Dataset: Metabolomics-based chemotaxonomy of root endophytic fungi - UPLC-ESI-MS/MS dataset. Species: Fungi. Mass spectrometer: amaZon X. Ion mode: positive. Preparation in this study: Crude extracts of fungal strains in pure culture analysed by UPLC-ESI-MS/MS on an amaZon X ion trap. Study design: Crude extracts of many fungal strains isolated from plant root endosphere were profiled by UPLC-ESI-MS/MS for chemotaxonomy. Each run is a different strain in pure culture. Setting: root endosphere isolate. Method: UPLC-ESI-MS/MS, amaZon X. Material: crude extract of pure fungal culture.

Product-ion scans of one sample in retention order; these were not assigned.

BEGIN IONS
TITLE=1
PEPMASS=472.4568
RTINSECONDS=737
455.2386 33
454.2259 100
366.2333 6
359.1529 4
358.1685 10
283.1650 22
255.2043 6
243.1695 9
242.0696 7
241.1913 6
END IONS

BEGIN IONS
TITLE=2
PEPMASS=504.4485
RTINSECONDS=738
473.2068 5
472.2043 30
471.8052 5
455.2179 6
315.1863 8
284.1743 26
283.1663 100
255.1824 15
END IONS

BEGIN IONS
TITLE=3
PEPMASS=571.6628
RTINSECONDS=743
555.2479 7
554.2584 19
553.2655 10
488.2758 6
471.1913 4
315.1120 6
283.1531 13
232.1146 6
231.0692 19
230.0897 100
202.1370 15
END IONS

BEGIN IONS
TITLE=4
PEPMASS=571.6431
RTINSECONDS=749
555.2441 9
554.2672 23
553.2244 9
315.0665 4
284.1699 5
283.1533 17
272.0842 7
232.1054 8
231.0761 18
230.0863 100
229.1219 5
202.0654 12
END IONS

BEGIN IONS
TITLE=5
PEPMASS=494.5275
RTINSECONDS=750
492.5359 10
477.2565 16
476.2586 18
475.2769 9
464.1478 9
436.1175 6
412.0811 7
370.1316 11
360.1632 5
358.1237 12
357.1040 5
330.1329 8
317.0972 10
316.1160 8
290.0131 11
265.0637 10
264.0237 100
253.2910 5
251.0753 6
238.0127 12
236.9686 6
222.0020 5
END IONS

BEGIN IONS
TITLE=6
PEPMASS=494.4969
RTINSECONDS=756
479.3098 38
477.1804 7
475.2025 7
435.2151 6
413.2750 6
412.1531 19
398.0843 6
375.1630 8
372.1143 10
370.0695 9
358.1298 11
327.9904 10
316.9956 6
316.1033 7
289.9843 12
283.2098 6
265.0022 14
264.0390 100
255.0550 7
251.9942 9
251.0618 8
222.0008 8
END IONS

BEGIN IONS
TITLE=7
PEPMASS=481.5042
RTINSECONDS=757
465.3094 9
464.2032 6
463.2680 5
435.3297 19
357.2107 14
356.2138 19
355.1710 100
END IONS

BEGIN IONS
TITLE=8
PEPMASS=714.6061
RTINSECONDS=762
698.2313 8
697.1558 16
696.2037 45
608.1102 12
592.1909 6
591.1400 14
590.1488 34
459.0692 7
458.0493 17
442.1350 7
440.9901 14
432.1070 7
364.0294 8
353.0288 20
352.0046 100
335.9520 10
334.9789 10
284.1719 30
283.2058 100
265.1659 12
257.1821 9
227.1235 12
END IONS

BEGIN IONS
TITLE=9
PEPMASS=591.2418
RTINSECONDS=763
589.3562 100
574.8900 14
574.2606 18
573.3566 37
572.4898 20
571.2736 17
554.3514 24
553.3364 55
547.2880 23
544.1531 14
536.3472 12
535.3616 41
533.3082 23
521.3105 12
423.2083 14
393.1523 24
382.1037 14
380.3053 16
379.3245 92
322.1678 16
235.0902 24
209.0980 12
END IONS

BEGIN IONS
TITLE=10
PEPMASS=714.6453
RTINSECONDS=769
698.1756 7
697.1937 21
696.6428 9
696.2493 32
695.4158 6
694.2911 15
679.2541 7
678.5737 8
669.1848 6
608.1470 8
591.1178 10
590.2091 19
543.2532 6
457.9797 7
441.0456 8
364.0017 7
353.0143 12
351.9869 70
334.9301 9
284.1772 17
283.1795 100
257.1853 9
END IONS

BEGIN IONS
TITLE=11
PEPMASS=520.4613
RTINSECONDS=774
503.2077 38
502.2533 81
501.0764 15
488.2633 25
485.2213 47
484.2833 19
467.1446 20
461.2221 17
458.2742 15
457.2422 24
447.3042 16
397.1480 28
396.1710 23
379.1149 17
343.1226 14
284.1861 25
283.1751 100
282.2064 22
277.2678 13
267.0980 14
255.1157 16
179.0141 14
END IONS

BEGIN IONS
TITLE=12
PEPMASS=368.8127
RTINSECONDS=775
356.3653 15
350.2924 13
349.3474 7
345.3345 13
340.7789 9
324.3542 100
321.0245 12
312.1155 22
311.2717 14
281.2405 14
257.2405 15
229.1155 8
228.9829 9
216.9449 31
210.0219 10
185.0219 7
183.1466 8
172.0542 21
171.1454 7
165.0528 13
135.1653 20
122.1466 7
END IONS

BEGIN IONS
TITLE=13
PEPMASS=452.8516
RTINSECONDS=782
432.1157 5
413.2308 8
411.1234 10
325.1212 9
312.3716 100
310.3696 10
309.1248 12
END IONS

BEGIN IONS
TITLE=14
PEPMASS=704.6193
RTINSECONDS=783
629.1207 5
593.2170 5
592.3325 16
591.2799 100
577.2531 15
478.2361 4
477.2282 20
382.0498 6
368.1520 6
365.1541 16
364.1762 84
350.2060 11
232.1064 14
END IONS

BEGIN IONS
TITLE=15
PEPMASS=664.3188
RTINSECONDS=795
510.1720 22
497.2340 6
496.2056 29
495.2210 100
355.1668 24
END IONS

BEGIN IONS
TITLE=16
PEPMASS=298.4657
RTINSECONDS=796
280.9273 8
280.2755 9
279.1074 100
278.8436 13
262.1471 11
261.0844 17
256.1466 9
254.9283 12
241.0236 33
231.0219 16
228.9903 29
227.0843 19
212.9906 6
211.2405 22
201.0396 30
199.9284 11
186.1466 8
185.0848 13
159.9906 15
159.0525 10
152.0824 8
122.9922 7
END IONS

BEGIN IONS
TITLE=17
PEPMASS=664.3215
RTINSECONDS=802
662.3579 21
647.3010 13
646.3483 21
645.3394 10
644.3895 14
608.2975 10
607.2742 31
552.2880 9
551.2415 20
549.3324 13
544.4084 12
543.3245 27
527.4650 10
510.1812 10
501.2742 12
497.2914 9
496.2215 28
495.2118 100
493.2700 9
435.2195 14
382.2836 9
355.1221 16
END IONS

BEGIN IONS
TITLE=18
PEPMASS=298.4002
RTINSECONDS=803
280.0129 59
279.1811 73
257.1467 22
254.2404 39
252.9914 48
251.1222 44
234.1534 13
227.0844 29
226.0261 15
225.1555 29
224.9803 47
214.9904 14
211.1129 22
210.0227 21
200.0217 16
187.1152 36
186.0825 14
185.0539 21
176.0333 24
173.1315 12
139.0848 18
134.1725 100
END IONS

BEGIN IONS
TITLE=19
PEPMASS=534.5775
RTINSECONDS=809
503.2603 32
502.2309 59
486.1809 30
485.2113 92
484.2333 69
467.1870 52
466.2142 22
458.3202 39
457.1519 50
441.2663 41
439.2618 28
434.2180 52
414.1825 23
396.2254 100
379.1700 27
378.2152 45
335.1868 23
323.1827 27
295.1464 33
271.1899 52
269.2299 57
255.1857 25
END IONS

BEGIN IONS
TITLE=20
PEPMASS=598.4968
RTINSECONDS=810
588.6846 22
582.1705 24
581.4667 19
581.2017 100
580.2845 68
579.2031 46
568.6002 18
564.1855 16
561.3058 20
553.3062 22
552.2999 24
472.2285 19
471.4082 18
439.3567 19
435.4120 26
415.2746 28
355.1346 37
342.2089 24
337.2103 16
325.2305 24
283.1724 48
257.0543 65
END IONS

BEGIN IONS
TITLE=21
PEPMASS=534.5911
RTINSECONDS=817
518.3385 59
517.2402 65
516.2037 61
502.2114 39
485.1870 90
484.1997 61
467.1799 34
457.2438 47
447.2611 40
434.2170 49
396.2765 42
389.1487 32
378.1771 100
362.2232 34
351.1502 37
341.3052 65
297.2372 58
279.1187 34
271.1598 63
251.1197 43
243.0412 32
221.1151 36
END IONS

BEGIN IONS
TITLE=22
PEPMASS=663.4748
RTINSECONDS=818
661.3929 38
643.3116 6
607.2860 7
551.2374 10
543.3257 6
496.2073 9
495.2024 46
489.3503 5
381.2913 27
380.3086 100
355.2028 9
END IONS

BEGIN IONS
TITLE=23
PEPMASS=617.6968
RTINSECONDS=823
600.4536 16
599.3599 16
581.4221 22
575.3030 15
573.3984 24
570.0137 17
547.2406 20
530.1141 23
499.3964 100
489.3346 29
473.1168 23
470.2722 15
445.1743 23
422.3262 18
421.1446 65
394.0217 17
393.1915 30
389.0497 35
344.0842 22
341.0072 16
322.1417 16
261.0531 23
END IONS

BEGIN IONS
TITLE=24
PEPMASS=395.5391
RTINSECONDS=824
378.2660 23
377.2888 81
335.2726 9
325.2157 13
321.2155 4
313.2815 4
312.1695 15
311.2055 100
307.2217 20
297.1920 6
294.1645 7
293.1846 31
271.1786 11
270.1706 5
269.1562 37
253.1871 9
251.1342 32
241.1012 8
237.1805 5
227.1159 5
214.9983 4
185.0777 7
END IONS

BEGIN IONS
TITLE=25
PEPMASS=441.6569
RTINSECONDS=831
423.4321 39
423.2476 97
405.2752 100
404.1780 49
397.3554 50
369.0522 81
367.2725 43
299.2105 39
287.1633 37
285.1503 67
269.1390 43
243.1303 41
235.1259 41
233.1675 72
217.1408 44
216.2091 37
215.0436 55
191.1490 48
175.1052 36
163.1075 43
149.0657 59
147.0245 41
END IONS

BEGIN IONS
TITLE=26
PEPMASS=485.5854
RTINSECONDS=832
468.3621 58
468.1431 42
467.3983 100
466.5426 44
461.7421 40
459.2096 51
443.3104 49
441.2857 70
438.3514 63
428.1503 61
427.9281 38
411.2064 41
367.2403 44
348.1156 39
324.0532 41
315.0424 65
311.1161 46
256.1170 65
255.0946 85
247.0541 56
201.1783 40
142.8345 36
END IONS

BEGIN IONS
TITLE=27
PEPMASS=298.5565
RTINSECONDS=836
281.0117 21
279.2719 100
278.1100 11
270.2797 8
270.0521 13
268.3036 30
267.2077 17
263.8657 65
263.1133 22
262.9636 63
255.1153 46
251.0839 14
232.9903 35
213.2204 55
198.2017 62
186.0532 71
184.9903 32
180.0802 7
172.1466 65
169.9277 30
167.0215 93
135.0575 35
END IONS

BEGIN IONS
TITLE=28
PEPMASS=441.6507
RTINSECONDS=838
425.4565 16
425.1254 16
424.3807 58
423.3370 100
422.2911 36
411.1316 13
406.2787 16
405.1954 27
400.2719 12
397.1490 12
394.1672 11
383.2686 11
353.2245 15
311.1742 16
309.2688 11
285.0161 21
269.1860 15
247.1709 14
217.0675 12
203.1106 11
191.2034 13
147.1150 12
END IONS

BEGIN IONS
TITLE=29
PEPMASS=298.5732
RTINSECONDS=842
280.2838 18
279.9284 50
279.1669 47
278.9973 35
268.3157 32
268.0894 60
255.2408 66
254.2395 11
253.0459 65
242.1465 40
241.1427 9
239.2094 61
227.1787 29
213.9861 11
212.0841 65
179.9905 65
171.2101 32
163.0532 100
159.0532 54
139.1154 75
END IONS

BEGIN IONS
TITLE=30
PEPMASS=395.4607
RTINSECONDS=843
378.3100 19
377.2869 100
376.4154 8
349.2020 10
336.1517 6
326.3019 7
325.2645 12
312.1137 8
311.1677 74
307.2362 23
297.1779 8
294.1519 14
293.1805 34
283.1247 7
271.1230 7
269.1653 28
265.1662 9
253.1794 6
251.1133 18
241.1349 7
185.1523 6
134.1235 7
END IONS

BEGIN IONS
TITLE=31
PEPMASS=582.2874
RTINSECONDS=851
580.2969 16
571.3968 12
565.3702 18
564.3220 13
563.4984 38
562.4366 29
545.2955 18
536.3431 18
535.3093 22
521.3562 12
507.3412 27
450.2707 14
419.3159 12
386.1852 13
381.2407 12
349.1453 14
326.2416 12
311.2760 20
297.2180 12
284.2802 19
283.2765 100
282.2534 23
END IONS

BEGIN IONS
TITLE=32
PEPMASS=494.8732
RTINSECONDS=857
479.4356 7
479.2063 7
476.2010 19
475.1810 8
451.3501 8
449.3513 24
395.4416 7
394.2995 8
381.0971 10
327.2049 6
324.0845 7
323.1324 8
298.3105 13
294.0808 7
283.2306 8
283.0934 19
271.3270 26
270.2898 100
265.1814 10
255.2535 9
253.1907 8
213.9592 7
END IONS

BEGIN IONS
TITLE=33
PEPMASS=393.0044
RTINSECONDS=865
375.2548 12
374.3900 4
347.2503 5
335.0995 6
334.1144 5
322.2672 5
281.1008 17
279.9115 5
279.0415 50
268.1504 10
267.1246 9
260.8694 5
260.0833 6
241.1708 4
183.9465 4
167.9898 4
167.0117 25
149.9823 17
149.0107 100
134.0288 4
112.9669 8
END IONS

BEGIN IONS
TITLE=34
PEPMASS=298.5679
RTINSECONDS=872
280.2423 29
279.9092 9
270.3292 9
269.2718 84
255.0219 100
252.8442 34
241.2716 33
236.0844 32
225.0844 40
191.1218 80
181.0843 42
169.1780 63
161.1467 69
141.0842 38
137.0799 8
129.1510 69
128.9282 64
123.0221 23
112.9577 14
END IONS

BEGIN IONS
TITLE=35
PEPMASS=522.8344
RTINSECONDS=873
507.2405 5
506.2878 5
505.2997 6
504.5487 5
479.2817 9
478.3365 6
477.2754 10
465.2512 6
463.2952 5
453.3526 6
367.1900 10
351.1643 10
350.2658 5
335.0735 6
323.2094 6
299.2978 33
296.3303 8
271.2257 8
270.3170 100
268.3110 6
255.0388 6
198.0844 6
END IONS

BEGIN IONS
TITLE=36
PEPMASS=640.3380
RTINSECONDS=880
638.6337 37
637.5071 37
635.4450 73
629.7765 41
629.3771 83
629.0296 61
623.4176 56
622.7585 39
622.5264 48
621.2653 35
603.3995 100
593.2665 40
554.2020 40
485.2272 42
430.0846 38
429.1634 45
305.2103 42
283.3023 65
273.0253 34
269.1671 37
261.1182 43
242.7601 78
END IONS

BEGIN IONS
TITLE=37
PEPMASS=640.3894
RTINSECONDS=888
638.5599 13
624.4437 13
624.1704 20
623.4326 100
622.5782 23
621.3513 7
604.3267 7
595.4384 5
594.2562 7
593.3095 9
585.1185 5
579.3444 7
566.2706 7
554.2083 5
553.2668 17
513.1686 8
385.0753 5
341.3065 11
311.3411 10
283.3429 7
283.2073 17
213.9755 5
END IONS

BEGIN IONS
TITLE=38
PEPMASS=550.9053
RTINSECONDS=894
535.3513 20
505.2758 7
465.1923 5
393.1293 6
313.1945 4
298.3156 100
296.3290 7
END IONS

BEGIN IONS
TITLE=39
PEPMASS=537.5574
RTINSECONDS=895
493.3808 6
492.3797 7
491.3254 6
256.1125 10
255.0947 100
215.1026 5
213.0485 13
197.0898 16
END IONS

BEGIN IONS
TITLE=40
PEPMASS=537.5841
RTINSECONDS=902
520.3763 4
497.2575 30
491.3106 4
477.3378 6
256.0444 8
255.0798 100
213.0521 14
197.0351 12
END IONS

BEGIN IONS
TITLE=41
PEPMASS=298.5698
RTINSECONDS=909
268.3075 44
268.0791 41
186.2084 35
182.9589 31
168.9912 35
133.1470 85
131.0522 14
124.8674 84
111.0144 100
END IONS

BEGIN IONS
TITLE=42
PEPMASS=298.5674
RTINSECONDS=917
296.0786 7
279.9289 82
268.3344 38
237.1779 48
229.0590 100
220.1159 80
199.0525 20
152.9902 46
150.1149 12
148.9887 15
133.0836 11
END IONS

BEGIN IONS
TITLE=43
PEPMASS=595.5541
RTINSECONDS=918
509.2481 5
464.2534 5
314.2203 11
313.1461 100
271.1343 16
255.1366 25
END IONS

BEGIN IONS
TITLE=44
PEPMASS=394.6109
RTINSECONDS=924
324.1840 5
323.2186 34
322.2377 21
282.2252 10
268.1010 4
135.0966 13
134.0890 100
END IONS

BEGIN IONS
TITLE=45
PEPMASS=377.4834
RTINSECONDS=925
335.2497 6
321.2260 4
307.1924 18
297.2517 14
294.1402 15
293.1831 100
283.1982 16
279.1562 7
269.2349 9
253.1718 25
252.1443 10
251.1371 42
237.1508 8
227.1160 8
225.1808 7
223.1242 8
213.1305 7
211.1508 8
209.1144 6
199.1362 6
197.1023 5
183.1100 10
END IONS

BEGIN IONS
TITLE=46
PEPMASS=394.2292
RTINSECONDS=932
336.2504 4
335.2171 13
323.2465 5
291.2603 5
270.1913 8
269.1322 37
268.1411 100
267.1547 27
253.2068 6
251.1990 10
225.0437 4
213.0817 7
211.1267 6
199.0619 10
197.0549 5
134.0363 8
END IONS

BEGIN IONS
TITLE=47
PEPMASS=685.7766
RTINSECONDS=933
683.3998 100
682.4282 24
669.3029 22
668.3412 17
667.9922 20
667.4909 29
666.2097 25
660.4626 26
651.5859 36
643.2809 58
642.5289 17
641.2700 33
640.3730 38
619.2896 23
600.4594 23
597.2662 36
585.3973 18
515.5571 21
488.1786 19
485.8666 27
485.0460 18
428.8685 38
END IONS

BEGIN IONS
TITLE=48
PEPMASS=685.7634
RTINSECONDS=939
683.3400 100
642.1157 27
640.3495 85
636.9907 19
621.3354 34
615.4752 30
613.3108 20
597.3582 34
577.8969 58
572.3656 50
536.8036 21
515.2294 21
513.8982 23
467.2717 25
444.9722 23
429.0636 28
413.3698 33
371.0843 37
347.0874 45
344.3030 22
342.1155 29
315.1779 33
END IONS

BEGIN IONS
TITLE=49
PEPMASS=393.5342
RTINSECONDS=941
375.1582 11
349.1744 10
347.3506 8
347.1043 8
336.3187 7
335.2561 15
323.2880 9
322.2566 16
308.0666 7
292.0830 6
291.0655 6
279.1119 6
269.1439 43
268.1148 100
267.1962 19
265.0382 6
251.2112 11
226.0984 7
213.1635 8
211.0696 12
209.1334 7
134.0867 19
END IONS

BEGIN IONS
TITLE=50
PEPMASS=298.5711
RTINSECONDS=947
282.2406 28
280.2425 34
280.0197 18
262.1457 15
254.0539 37
240.0530 25
218.9281 100
125.0656 16
END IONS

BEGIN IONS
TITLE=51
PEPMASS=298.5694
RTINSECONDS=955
282.2092 100
281.0847 46
279.0527 21
239.1152 34
END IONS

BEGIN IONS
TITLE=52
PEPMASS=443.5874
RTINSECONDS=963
427.2622 47
427.0021 22
426.2817 28
425.3205 64
424.2486 26
420.7409 24
399.2239 65
397.2338 36
391.1208 22
386.9922 22
385.2681 100
382.3039 26
366.2858 25
362.1142 26
341.0864 21
330.1156 20
311.3083 54
261.1998 77
251.0846 30
247.1826 44
229.1763 25
214.9592 22
END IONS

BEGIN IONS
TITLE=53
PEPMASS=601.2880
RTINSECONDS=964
599.2822 100
583.3698 11
545.4205 6
459.3631 10
433.2722 7
416.1004 6
415.2360 15
371.2180 4
350.1931 5
349.1283 39
END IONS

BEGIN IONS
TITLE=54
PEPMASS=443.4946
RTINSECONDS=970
441.4006 44
427.2824 100
426.2488 23
425.2454 27
424.3503 24
400.2560 22
399.1363 52
397.3070 28
387.1417 35
385.2286 53
383.2274 35
325.3205 26
317.0302 25
315.0645 24
311.2564 48
301.1691 23
261.0364 68
247.1824 25
229.1267 28
199.0863 22
177.1192 24
173.0860 30
END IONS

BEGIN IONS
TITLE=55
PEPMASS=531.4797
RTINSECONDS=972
529.3660 43
515.3519 66
513.2842 47
513.0751 15
512.3068 14
511.2874 20
494.3102 23
493.3716 100
487.2426 18
486.3249 13
485.2366 26
484.1497 18
483.3623 24
473.2757 34
441.2082 13
435.3026 25
415.2058 14
411.2442 19
395.2902 15
349.0888 63
309.2373 13
283.2502 14
END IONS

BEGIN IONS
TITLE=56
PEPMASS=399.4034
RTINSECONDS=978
397.2591 12
383.1956 20
382.3291 9
381.2443 13
380.3091 31
379.2668 11
378.2112 9
353.1122 26
342.2325 9
341.1097 15
337.1541 13
311.3212 53
299.1010 100
296.2373 29
295.0748 9
283.1166 17
226.9597 11
216.9533 11
201.0411 10
199.0254 53
158.0843 9
147.0676 35
END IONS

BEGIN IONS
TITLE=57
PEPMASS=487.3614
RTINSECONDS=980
485.2880 100
471.1478 31
470.2625 28
469.4694 22
468.2585 90
449.4069 20
446.2332 26
443.3731 41
442.2097 29
441.2778 73
440.2657 21
431.2830 28
429.2183 77
416.3145 23
397.2480 19
325.2441 25
306.0580 29
305.1247 37
285.1382 21
278.1719 19
264.1562 47
177.1453 20
END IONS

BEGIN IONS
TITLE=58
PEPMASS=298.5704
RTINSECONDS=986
254.3599 65
184.8912 100
END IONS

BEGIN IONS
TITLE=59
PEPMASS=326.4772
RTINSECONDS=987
187.2124 13
186.2134 100
184.2211 11
END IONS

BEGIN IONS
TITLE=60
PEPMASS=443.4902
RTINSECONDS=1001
428.1899 24
427.2736 50
425.2786 44
424.0872 59
416.1156 25
407.3352 43
399.0938 93
397.2853 24
387.2772 97
386.3954 21
386.1273 34
385.2289 63
355.2098 37
341.1068 27
330.0867 22
325.2027 22
311.2794 40
309.1666 28
308.7833 29
261.0907 100
259.2718 21
245.0842 22
END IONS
